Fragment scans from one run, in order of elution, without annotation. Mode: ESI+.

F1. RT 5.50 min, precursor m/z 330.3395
[
330.3357 -> I=999
313.0570 -> I=44
306.0128 -> I=75
289.9757 -> I=60
283.8965 -> I=57
248.9980 -> I=77
233.8991 -> I=52
111.1189 -> I=108
106.0828 -> I=57
]

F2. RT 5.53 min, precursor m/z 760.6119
[
758.1017 -> I=102
757.9164 -> I=107
745.8163 -> I=107
743.3774 -> I=66
742.1012 -> I=159
739.5904 -> I=140
725.5039 -> I=148
706.8073 -> I=53
595.3113 -> I=52
565.7667 -> I=68
517.0022 -> I=59
506.2038 -> I=74
470.8915 -> I=90
457.8445 -> I=61
443.9741 -> I=54
413.7270 -> I=64
388.2158 -> I=90
361.1677 -> I=61
258.1421 -> I=56
250.1446 -> I=66
240.1292 -> I=53
231.0506 -> I=59
198.1709 -> I=86
187.0670 -> I=69
184.0742 -> I=999
177.0506 -> I=57
136.0753 -> I=59
86.0970 -> I=60
]

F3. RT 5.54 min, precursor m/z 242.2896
[
202.8928 -> I=593
138.9630 -> I=645
113.1326 -> I=593
112.9725 -> I=479
109.1003 -> I=999
]

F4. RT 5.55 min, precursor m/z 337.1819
[
335.2240 -> I=968
333.8665 -> I=556
331.8643 -> I=742
331.1155 -> I=505
311.8810 -> I=855
301.8460 -> I=649
275.2007 -> I=968
255.9239 -> I=628
248.9514 -> I=999
219.0596 -> I=402
202.0517 -> I=505
201.1650 -> I=628
201.0504 -> I=752
166.0840 -> I=700
145.1020 -> I=752
125.0241 -> I=649
101.0648 -> I=917
]

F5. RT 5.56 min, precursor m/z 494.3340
[
476.4699 -> I=80
476.4372 -> I=47
476.3133 -> I=293
473.7609 -> I=89
458.4417 -> I=88
451.7537 -> I=41
446.7315 -> I=74
445.7760 -> I=74
444.3465 -> I=119
443.9051 -> I=70
443.8200 -> I=78
420.8733 -> I=58
377.8437 -> I=79
357.8291 -> I=77
356.2469 -> I=91
351.8105 -> I=50
331.2681 -> I=47
316.8778 -> I=72
311.2586 -> I=77
258.1218 -> I=62
255.0919 -> I=74
220.9672 -> I=54
185.0738 -> I=135
184.0734 -> I=999
183.9762 -> I=39
116.9200 -> I=61
104.1077 -> I=826
95.0835 -> I=70
]

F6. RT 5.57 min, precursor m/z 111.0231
[
101.0169 -> I=456
100.0174 -> I=595
99.0091 -> I=999
98.0049 -> I=612
97.0071 -> I=635
]

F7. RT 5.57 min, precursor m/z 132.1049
[
132.1033 -> I=999
124.9685 -> I=113
117.9632 -> I=176
115.9683 -> I=79
113.9639 -> I=120
110.0156 -> I=240
101.0107 -> I=161
97.0099 -> I=167
86.0966 -> I=293
]

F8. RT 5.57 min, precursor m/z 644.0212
[
641.2267 -> I=551
627.9130 -> I=597
594.7061 -> I=540
581.6596 -> I=999
371.6959 -> I=448
280.8477 -> I=275
252.8937 -> I=608
243.8154 -> I=310
]

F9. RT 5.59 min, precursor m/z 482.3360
[
482.3296 -> I=247
464.7325 -> I=61
464.3226 -> I=60
461.7911 -> I=53
449.1306 -> I=57
449.1021 -> I=91
439.9186 -> I=92
425.0501 -> I=51
418.3058 -> I=101
406.6575 -> I=85
382.3648 -> I=40
375.7372 -> I=72
359.7354 -> I=92
358.1749 -> I=105
358.1534 -> I=105
222.8827 -> I=84
185.0753 -> I=121
184.0736 -> I=999
176.0699 -> I=75
156.0791 -> I=58
155.1202 -> I=68
119.0818 -> I=84
86.0942 -> I=85
]

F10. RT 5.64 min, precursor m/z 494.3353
[
494.3327 -> I=999
492.1714 -> I=114
476.3272 -> I=207
452.4897 -> I=220
443.1297 -> I=209
431.4384 -> I=141
429.0577 -> I=86
428.7769 -> I=217
368.6668 -> I=139
311.2709 -> I=129
263.1284 -> I=222
237.1854 -> I=139
184.0743 -> I=282
184.0532 -> I=275
165.0306 -> I=189
]

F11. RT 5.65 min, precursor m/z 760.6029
[
760.5931 -> I=536
758.5676 -> I=159
753.7839 -> I=199
728.0517 -> I=223
690.1512 -> I=72
683.4882 -> I=69
655.4542 -> I=136
648.2733 -> I=73
580.6130 -> I=77
514.6944 -> I=83
506.3652 -> I=136
428.2323 -> I=82
402.9449 -> I=120
398.1410 -> I=83
396.1768 -> I=110
373.8528 -> I=75
361.0901 -> I=72
354.2124 -> I=102
329.2187 -> I=156
323.1359 -> I=85
296.1786 -> I=82
268.1564 -> I=83
217.1379 -> I=98
194.1198 -> I=98
185.0729 -> I=81
184.0754 -> I=999
129.0960 -> I=129
86.0996 -> I=114
]

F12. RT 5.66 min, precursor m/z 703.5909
[
681.2350 -> I=75
677.0496 -> I=48
659.8750 -> I=73
643.9973 -> I=41
642.4598 -> I=67
641.9982 -> I=88
618.2969 -> I=110
614.4350 -> I=105
603.2430 -> I=61
577.7537 -> I=37
550.8454 -> I=48
476.7984 -> I=72
473.6829 -> I=92
431.2126 -> I=39
373.1765 -> I=68
353.9888 -> I=92
337.1785 -> I=87
264.2708 -> I=78
216.0913 -> I=80
186.0703 -> I=99
185.0554 -> I=72
184.0718 -> I=999
138.0868 -> I=77
]

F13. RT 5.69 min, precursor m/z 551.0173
[
540.0110 -> I=337
532.6763 -> I=227
532.0156 -> I=255
530.4790 -> I=133
527.9847 -> I=999
509.7326 -> I=176
505.3507 -> I=247
496.7813 -> I=43
495.9713 -> I=302
495.7957 -> I=388
489.6519 -> I=168
484.9793 -> I=188
459.7122 -> I=231
427.7425 -> I=372
391.7454 -> I=415
368.7801 -> I=282
350.7061 -> I=149
235.8794 -> I=153
223.9817 -> I=306
194.9591 -> I=333
125.0035 -> I=251
95.0176 -> I=278
]

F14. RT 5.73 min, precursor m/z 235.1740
[
231.9685 -> I=752
215.8838 -> I=340
213.9184 -> I=443
211.9393 -> I=433
195.9263 -> I=567
195.8977 -> I=999
156.9873 -> I=762
144.0509 -> I=701
]

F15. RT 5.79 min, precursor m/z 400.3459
[
400.3408 -> I=999
378.2589 -> I=233
378.1510 -> I=279
378.0033 -> I=318
374.1424 -> I=131
367.9968 -> I=216
353.8375 -> I=233
335.8284 -> I=154
321.2100 -> I=285
319.7975 -> I=154
287.9478 -> I=108
272.9928 -> I=151
244.7943 -> I=216
184.0833 -> I=396
147.9514 -> I=223
]

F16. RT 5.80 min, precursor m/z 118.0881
[
118.3458 -> I=45
118.3253 -> I=33
118.1804 -> I=63
118.1606 -> I=40
118.0857 -> I=999
117.9572 -> I=318
]

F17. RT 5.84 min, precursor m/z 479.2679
[
477.2905 -> I=879
438.8849 -> I=619
414.8736 -> I=977
363.7889 -> I=934
360.7644 -> I=575
323.0854 -> I=521
256.2387 -> I=662
218.0457 -> I=999
208.1308 -> I=901
153.9938 -> I=781
143.0227 -> I=988
]

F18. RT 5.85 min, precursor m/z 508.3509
[
477.7079 -> I=103
475.9532 -> I=175
419.2556 -> I=83
384.8042 -> I=71
377.1946 -> I=75
369.1576 -> I=40
341.0389 -> I=101
340.2932 -> I=131
326.2890 -> I=161
312.9659 -> I=111
292.8853 -> I=212
251.2325 -> I=161
207.9792 -> I=85
200.0237 -> I=137
184.0744 -> I=999
129.0505 -> I=151
104.1091 -> I=157
]

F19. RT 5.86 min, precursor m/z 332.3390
[
311.6918 -> I=514
308.8901 -> I=692
306.8673 -> I=492
280.2452 -> I=136
277.8373 -> I=500
270.2350 -> I=500
256.0827 -> I=371
240.2668 -> I=999
230.8964 -> I=399
181.0601 -> I=328
181.0128 -> I=407
]

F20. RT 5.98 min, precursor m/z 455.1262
[
434.7325 -> I=212
429.0623 -> I=125
418.1027 -> I=256
417.0861 -> I=284
416.0937 -> I=197
354.9357 -> I=147
335.1082 -> I=172
316.0282 -> I=262
305.8109 -> I=265
290.1122 -> I=78
284.9057 -> I=203
280.1199 -> I=91
273.0889 -> I=128
239.0327 -> I=212
238.0515 -> I=197
217.0658 -> I=109
203.9543 -> I=144
203.0845 -> I=234
186.9850 -> I=231
180.0034 -> I=234
166.1554 -> I=115
163.8133 -> I=75
161.0463 -> I=368
160.0426 -> I=999
147.0788 -> I=468
117.0352 -> I=272
]

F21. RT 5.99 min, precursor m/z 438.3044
[
438.3060 -> I=999
422.2911 -> I=118
421.2881 -> I=64
421.1890 -> I=43
419.2090 -> I=34
407.3910 -> I=97
400.0312 -> I=75
397.2760 -> I=86
395.2444 -> I=91
389.8909 -> I=58
381.1484 -> I=68
369.2061 -> I=74
332.8122 -> I=47
326.1729 -> I=19
324.2333 -> I=120
311.2227 -> I=71
291.0909 -> I=35
284.2864 -> I=87
266.2786 -> I=263
257.9588 -> I=51
242.7939 -> I=77
234.1028 -> I=89
201.0845 -> I=72
199.0668 -> I=67
183.1471 -> I=105
145.9677 -> I=102
]

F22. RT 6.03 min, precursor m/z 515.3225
[
515.3152 -> I=314
513.3354 -> I=170
512.7738 -> I=142
460.2331 -> I=196
459.2458 -> I=831
459.1982 -> I=103
455.1532 -> I=230
450.1563 -> I=86
447.1790 -> I=108
443.2756 -> I=129
419.7881 -> I=101
413.0972 -> I=157
388.0487 -> I=239
368.0472 -> I=99
366.0343 -> I=222
357.7554 -> I=146
335.2463 -> I=108
313.2762 -> I=202
304.9683 -> I=161
296.9415 -> I=187
242.9113 -> I=121
240.1017 -> I=159
239.2247 -> I=170
221.0167 -> I=233
183.8563 -> I=127
107.0882 -> I=200
104.1093 -> I=999
103.9857 -> I=121
]

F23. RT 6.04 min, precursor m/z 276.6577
[
257.8950 -> I=129
233.1340 -> I=79
215.1286 -> I=129
205.0889 -> I=113
191.1339 -> I=115
149.0250 -> I=999
127.0754 -> I=130
112.9902 -> I=117
95.0875 -> I=149
]

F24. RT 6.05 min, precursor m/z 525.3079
[
525.3105 -> I=37
523.3488 -> I=203
522.3537 -> I=304
515.2956 -> I=45
496.2189 -> I=31
489.6938 -> I=44
478.3256 -> I=31
425.7047 -> I=35
309.2109 -> I=38
275.9669 -> I=31
239.9594 -> I=31
232.0369 -> I=34
223.9967 -> I=38
185.0809 -> I=102
184.0741 -> I=999
174.9899 -> I=40
173.1483 -> I=35
153.0525 -> I=45
127.0108 -> I=41
123.0814 -> I=35
]

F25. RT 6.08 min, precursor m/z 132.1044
[
132.1017 -> I=999
113.9639 -> I=160
]

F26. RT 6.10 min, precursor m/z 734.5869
[
732.6011 -> I=60
732.5444 -> I=98
732.2878 -> I=73
731.6089 -> I=60
692.6266 -> I=71
690.6379 -> I=124
669.9557 -> I=118
668.5497 -> I=88
664.1137 -> I=171
649.0573 -> I=62
637.7706 -> I=83
585.5971 -> I=48
548.6904 -> I=89
536.6171 -> I=57
535.9307 -> I=94
407.1606 -> I=51
384.0603 -> I=70
374.1211 -> I=51
370.0952 -> I=79
315.2134 -> I=67
283.1433 -> I=112
203.8743 -> I=131
186.0676 -> I=89
185.9708 -> I=86
184.0739 -> I=999
166.0582 -> I=124
136.0741 -> I=85
120.0849 -> I=148
]

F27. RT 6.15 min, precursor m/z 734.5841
[
732.5567 -> I=89
731.6230 -> I=61
704.4180 -> I=64
700.2376 -> I=59
687.7999 -> I=53
671.0554 -> I=70
670.5314 -> I=48
654.9875 -> I=80
637.3522 -> I=70
627.4128 -> I=72
625.8645 -> I=69
613.8622 -> I=45
531.4263 -> I=53
522.3630 -> I=48
486.0133 -> I=75
460.8600 -> I=50
375.0416 -> I=85
280.2681 -> I=54
267.1627 -> I=68
265.1437 -> I=64
235.1220 -> I=41
187.1386 -> I=68
185.9690 -> I=82
185.0776 -> I=72
184.0736 -> I=999
133.9698 -> I=90
113.0880 -> I=72
105.1064 -> I=103
]

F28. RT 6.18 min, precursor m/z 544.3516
[
542.4194 -> I=140
541.4290 -> I=143
538.7347 -> I=108
523.8159 -> I=111
501.8610 -> I=256
486.2734 -> I=229
485.7297 -> I=170
485.2473 -> I=999
478.3420 -> I=226
475.4507 -> I=121
428.7125 -> I=148
417.0803 -> I=59
402.7893 -> I=162
390.7914 -> I=310
382.2377 -> I=251
359.1670 -> I=167
341.3304 -> I=49
340.3340 -> I=86
340.2906 -> I=236
339.3023 -> I=226
330.1900 -> I=47
259.0931 -> I=138
243.0529 -> I=236
240.9919 -> I=133
198.8929 -> I=234
147.9780 -> I=175
105.1067 -> I=71
104.1090 -> I=490
]

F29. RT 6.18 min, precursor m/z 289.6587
[
274.9865 -> I=246
274.0403 -> I=350
271.8671 -> I=246
266.8875 -> I=278
265.9911 -> I=381
240.1014 -> I=999
239.9953 -> I=300
233.9351 -> I=314
225.8835 -> I=305
224.9385 -> I=417
217.0442 -> I=260
211.1309 -> I=322
207.0378 -> I=358
184.1048 -> I=296
184.0742 -> I=372
181.0307 -> I=399
172.9506 -> I=314
166.0222 -> I=564
163.0135 -> I=533
160.9739 -> I=94
133.9855 -> I=300
109.1026 -> I=49
]

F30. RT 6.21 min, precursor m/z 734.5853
[
732.5548 -> I=476
713.9758 -> I=112
624.2359 -> I=88
601.8660 -> I=107
600.7919 -> I=131
556.6045 -> I=163
539.2940 -> I=109
531.3367 -> I=120
525.0249 -> I=139
494.4487 -> I=58
489.0652 -> I=69
442.7315 -> I=73
441.7784 -> I=64
438.0346 -> I=208
405.9024 -> I=159
405.0823 -> I=103
366.3301 -> I=122
310.9118 -> I=133
250.9858 -> I=105
222.1423 -> I=109
212.9593 -> I=186
185.0714 -> I=163
184.0748 -> I=999
104.1086 -> I=109
98.9853 -> I=137
]

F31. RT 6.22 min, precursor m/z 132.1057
[
132.1042 -> I=406
112.0022 -> I=124
110.0166 -> I=290
86.0984 -> I=999
]

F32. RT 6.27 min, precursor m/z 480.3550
[
469.7369 -> I=92
462.3404 -> I=70
450.2124 -> I=37
442.7961 -> I=75
440.9537 -> I=86
437.8799 -> I=122
419.7571 -> I=48
412.2063 -> I=73
397.8022 -> I=192
391.7678 -> I=102
376.8313 -> I=94
369.0328 -> I=91
352.7540 -> I=86
318.9862 -> I=143
240.1048 -> I=86
189.0216 -> I=185
185.0739 -> I=151
184.0705 -> I=999
181.0255 -> I=317
151.0193 -> I=97
104.1058 -> I=654
86.0957 -> I=43
]

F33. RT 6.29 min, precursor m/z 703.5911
[
637.2011 -> I=35
551.7180 -> I=37
479.6769 -> I=31
399.9328 -> I=44
395.7959 -> I=30
344.2222 -> I=40
257.1252 -> I=30
184.0742 -> I=999
164.9198 -> I=54
]

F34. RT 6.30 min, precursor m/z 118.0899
[
118.0901 -> I=999
108.5166 -> I=190
]

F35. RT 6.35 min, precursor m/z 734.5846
[
734.5771 -> I=408
732.5536 -> I=100
732.1871 -> I=66
732.0259 -> I=57
663.9215 -> I=59
596.6306 -> I=102
595.6673 -> I=66
572.3011 -> I=69
549.8290 -> I=50
533.3897 -> I=48
528.9779 -> I=48
528.6835 -> I=51
468.3050 -> I=57
451.2152 -> I=46
449.7313 -> I=61
431.2056 -> I=67
368.2250 -> I=63
363.7725 -> I=50
356.2214 -> I=55
353.2100 -> I=89
264.1204 -> I=66
257.2478 -> I=72
240.1387 -> I=55
225.1784 -> I=86
194.9439 -> I=72
185.0823 -> I=62
184.0730 -> I=999
94.0556 -> I=67
]

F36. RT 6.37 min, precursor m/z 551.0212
[
549.3705 -> I=657
548.3739 -> I=999
537.9969 -> I=261
530.3893 -> I=134
528.9861 -> I=261
528.5089 -> I=212
512.2601 -> I=272
494.2363 -> I=173
487.7233 -> I=169
450.7314 -> I=194
444.9994 -> I=176
428.0007 -> I=49
413.0771 -> I=282
407.1927 -> I=184
406.7604 -> I=268
403.9054 -> I=198
388.7395 -> I=184
376.1573 -> I=173
370.1465 -> I=81
365.8562 -> I=219
331.1264 -> I=304
293.0690 -> I=247
227.9261 -> I=187
209.1367 -> I=215
184.0759 -> I=395
95.0146 -> I=268
]

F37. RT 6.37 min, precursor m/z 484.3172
[
482.3784 -> I=316
482.3131 -> I=512
470.9417 -> I=135
467.3172 -> I=169
466.2934 -> I=999
465.0786 -> I=180
460.9417 -> I=178
444.6664 -> I=153
442.9845 -> I=165
422.3708 -> I=337
385.9470 -> I=199
343.1822 -> I=226
342.3142 -> I=135
341.3174 -> I=295
341.2793 -> I=129
340.1562 -> I=165
286.7887 -> I=99
280.9366 -> I=232
237.0854 -> I=102
213.1433 -> I=42
184.0754 -> I=217
180.8906 -> I=171
104.1052 -> I=331
]

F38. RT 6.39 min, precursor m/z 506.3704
[
496.9833 -> I=98
471.3398 -> I=225
464.8727 -> I=266
443.7584 -> I=213
407.1323 -> I=262
344.7577 -> I=303
336.8382 -> I=270
315.2481 -> I=397
306.9306 -> I=340
291.1586 -> I=303
251.1788 -> I=299
249.0270 -> I=336
240.0919 -> I=491
224.1010 -> I=393
209.0751 -> I=180
198.9488 -> I=258
191.0150 -> I=270
184.0720 -> I=999
166.0602 -> I=618
125.0012 -> I=921
104.1109 -> I=389
]

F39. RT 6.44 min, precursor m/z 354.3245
[
354.3196 -> I=532
347.2534 -> I=244
343.2857 -> I=190
331.2979 -> I=729
330.9945 -> I=346
330.1602 -> I=157
312.1411 -> I=251
309.1273 -> I=266
306.9194 -> I=401
266.0374 -> I=288
264.2679 -> I=500
257.0822 -> I=91
253.2950 -> I=226
242.0748 -> I=237
215.8918 -> I=365
197.0804 -> I=438
186.8789 -> I=95
184.0703 -> I=999
182.0898 -> I=157
178.0881 -> I=350
170.9921 -> I=219
160.0372 -> I=350
115.9615 -> I=211
]

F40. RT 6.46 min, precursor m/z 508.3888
[
506.3620 -> I=800
506.2209 -> I=234
505.3441 -> I=174
505.0805 -> I=89
471.2487 -> I=462
462.7559 -> I=268
449.7858 -> I=378
437.7823 -> I=139
433.7031 -> I=308
423.3464 -> I=154
395.2660 -> I=303
285.1820 -> I=263
274.9900 -> I=189
258.1105 -> I=338
239.0982 -> I=313
217.0997 -> I=224
185.0827 -> I=403
184.0771 -> I=999
170.9500 -> I=214
113.1309 -> I=492
104.1101 -> I=730
]

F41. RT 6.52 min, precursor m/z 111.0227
[
109.5167 -> I=358
109.0185 -> I=101
108.5191 -> I=319
100.5124 -> I=253
100.0134 -> I=79
99.5144 -> I=999
91.5069 -> I=268
90.5139 -> I=130
87.5027 -> I=67
]

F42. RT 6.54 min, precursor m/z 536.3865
[
533.2393 -> I=237
518.3845 -> I=601
508.7198 -> I=312
495.2020 -> I=248
489.6597 -> I=375
478.3183 -> I=808
441.1449 -> I=341
435.1646 -> I=323
433.7143 -> I=283
398.9613 -> I=491
384.3378 -> I=393
362.7372 -> I=242
322.8802 -> I=416
291.8142 -> I=479
239.0859 -> I=456
227.1270 -> I=422
184.0677 -> I=912
104.1087 -> I=999
]

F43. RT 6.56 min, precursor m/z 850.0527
[
850.0417 -> I=776
841.3508 -> I=409
829.0206 -> I=323
809.0108 -> I=435
808.0112 -> I=999
719.1305 -> I=249
715.3609 -> I=275
713.9835 -> I=275
700.5178 -> I=249
675.9747 -> I=245
635.9570 -> I=230
563.9655 -> I=323
527.3470 -> I=252
459.2099 -> I=230
445.1212 -> I=267
411.1263 -> I=260
403.1893 -> I=490
374.1655 -> I=245
305.9819 -> I=290
299.9429 -> I=256
272.0178 -> I=290
226.1504 -> I=238
217.0261 -> I=330
216.1353 -> I=252
209.1047 -> I=330
184.0763 -> I=275
173.1211 -> I=297
129.0966 -> I=260
]

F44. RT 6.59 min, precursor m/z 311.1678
[
274.0132 -> I=151
270.9555 -> I=81
253.0932 -> I=106
244.9840 -> I=81
240.0970 -> I=999
229.0693 -> I=111
213.9174 -> I=128
198.9944 -> I=88
197.0828 -> I=111
174.9845 -> I=121
166.9891 -> I=141
157.9832 -> I=102
111.1123 -> I=130
]

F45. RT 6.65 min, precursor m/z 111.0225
[
109.0202 -> I=326
108.6024 -> I=104
108.5171 -> I=999
103.5532 -> I=50
100.5116 -> I=300
99.5089 -> I=284
98.5160 -> I=64
]

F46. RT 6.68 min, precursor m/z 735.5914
[
733.5959 -> I=35
732.5564 -> I=63
709.7916 -> I=36
496.3389 -> I=72
399.2426 -> I=34
362.1494 -> I=35
284.0702 -> I=55
248.0911 -> I=34
184.0732 -> I=999
]

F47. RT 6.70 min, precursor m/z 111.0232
[
111.0223 -> I=740
109.0179 -> I=799
108.9923 -> I=170
108.0140 -> I=141
106.0143 -> I=859
97.0126 -> I=999
92.9470 -> I=422
89.0038 -> I=674
88.0059 -> I=999
]

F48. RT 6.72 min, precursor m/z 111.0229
[
100.9575 -> I=999
100.0145 -> I=839
99.9239 -> I=130
98.9643 -> I=284
88.0044 -> I=728
83.9956 -> I=407
]

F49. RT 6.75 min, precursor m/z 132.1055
[
132.1033 -> I=999
101.0108 -> I=49
91.9635 -> I=115
86.0968 -> I=480
]

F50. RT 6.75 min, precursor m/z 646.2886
[
644.7791 -> I=606
644.3094 -> I=755
622.2977 -> I=417
590.2992 -> I=684
571.2894 -> I=881
547.3596 -> I=999
546.3496 -> I=551
544.3431 -> I=834
525.3888 -> I=834
519.7912 -> I=433
507.3642 -> I=637
488.2790 -> I=622
487.2644 -> I=606
485.2665 -> I=700
440.0965 -> I=433
424.2078 -> I=708
421.3921 -> I=834
400.6548 -> I=630
383.3293 -> I=448
381.2892 -> I=401
317.2164 -> I=472
305.9827 -> I=723
295.9991 -> I=653
288.9825 -> I=582
261.9191 -> I=448
231.1704 -> I=716
218.0112 -> I=598
184.0734 -> I=755
]

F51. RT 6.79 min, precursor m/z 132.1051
[
132.1023 -> I=999
114.9544 -> I=159
112.9672 -> I=243
111.0225 -> I=213
100.9794 -> I=94
99.8670 -> I=98
88.0042 -> I=260
86.0944 -> I=461
]

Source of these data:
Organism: Homo sapiens
MS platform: maXis
Preparation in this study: Extraction followed a lab SOP for saliva extraction; LC-MS/MS on a maXis instrument.
Study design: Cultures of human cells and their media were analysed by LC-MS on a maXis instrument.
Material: cell culture
Method: maXis
Dataset: Human cell cultures
MassIVE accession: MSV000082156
